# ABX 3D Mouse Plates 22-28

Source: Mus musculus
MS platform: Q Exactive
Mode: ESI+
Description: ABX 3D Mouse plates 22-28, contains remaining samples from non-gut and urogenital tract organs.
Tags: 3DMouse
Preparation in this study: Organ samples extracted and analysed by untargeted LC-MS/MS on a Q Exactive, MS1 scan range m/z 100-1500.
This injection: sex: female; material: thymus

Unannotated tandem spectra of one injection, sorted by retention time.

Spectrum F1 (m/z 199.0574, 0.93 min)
74.097|100, 100.076|29, 111.016|5, 128.951|13, 199.057|8

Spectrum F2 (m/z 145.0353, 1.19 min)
55.935|2, 62.929|1, 69.933|1, 72.081|12, 78.997|2, 84.960|15, 97.008|3, 104.009|5, 112.112|4, 121.966|10, 122.019|100, 126.956|4, 145.035|2

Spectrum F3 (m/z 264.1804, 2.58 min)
102.091|81, 193.138|100, 210.188|85

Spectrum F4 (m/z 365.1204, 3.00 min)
72.081|7, 120.081|4, 176.141|4, 220.010|100, 244.100|6, 276.072|76, 277.075|5, 337.398|4, 365.119|4

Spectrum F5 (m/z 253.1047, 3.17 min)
106.916|4, 253.104|100

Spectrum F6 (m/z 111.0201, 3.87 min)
55.018|1, 55.055|3, 67.055|2, 69.070|1, 69.934|5, 70.065|1, 70.942|13, 70.958|14, 77.999|1, 78.999|4, 83.049|2, 87.004|11, 88.004|100, 88.952|5, 88.968|5, 89.002|25, 93.045|2, 93.070|2, 97.010|33, 98.007|10

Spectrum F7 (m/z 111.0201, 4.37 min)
55.055|1, 55.935|1, 57.935|1, 67.055|1, 69.070|1, 69.934|4, 70.942|6, 70.958|11, 77.999|1, 78.999|4, 83.061|1, 87.004|6, 88.004|100, 88.952|2, 88.968|3, 89.002|23, 93.045|1, 97.010|39, 98.007|8, 98.961|1

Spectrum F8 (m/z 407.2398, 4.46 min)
56.893|2, 74.018|3, 119.975|3, 279.120|12, 309.148|3, 319.993|3, 407.244|100

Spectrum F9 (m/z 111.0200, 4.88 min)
55.935|1, 57.935|2, 69.934|3, 70.942|8, 70.958|8, 77.999|3, 78.999|4, 79.997|1, 87.004|14, 88.004|100, 88.952|2, 88.968|2, 89.002|23, 96.009|1, 97.010|34, 98.007|8, 106.015|1

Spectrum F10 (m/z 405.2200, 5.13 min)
191.009|2, 239.088|3, 373.141|33, 379.016|3, 387.217|4, 405.224|100

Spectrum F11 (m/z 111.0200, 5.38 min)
57.935|1, 69.934|2, 70.942|6, 70.958|6, 77.999|4, 78.999|4, 87.004|16, 88.004|100, 88.952|2, 88.968|2, 89.002|22, 97.010|30, 98.007|7

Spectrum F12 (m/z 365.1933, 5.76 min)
57.044|7, 138.055|15, 273.336|8, 357.865|9, 365.192|100
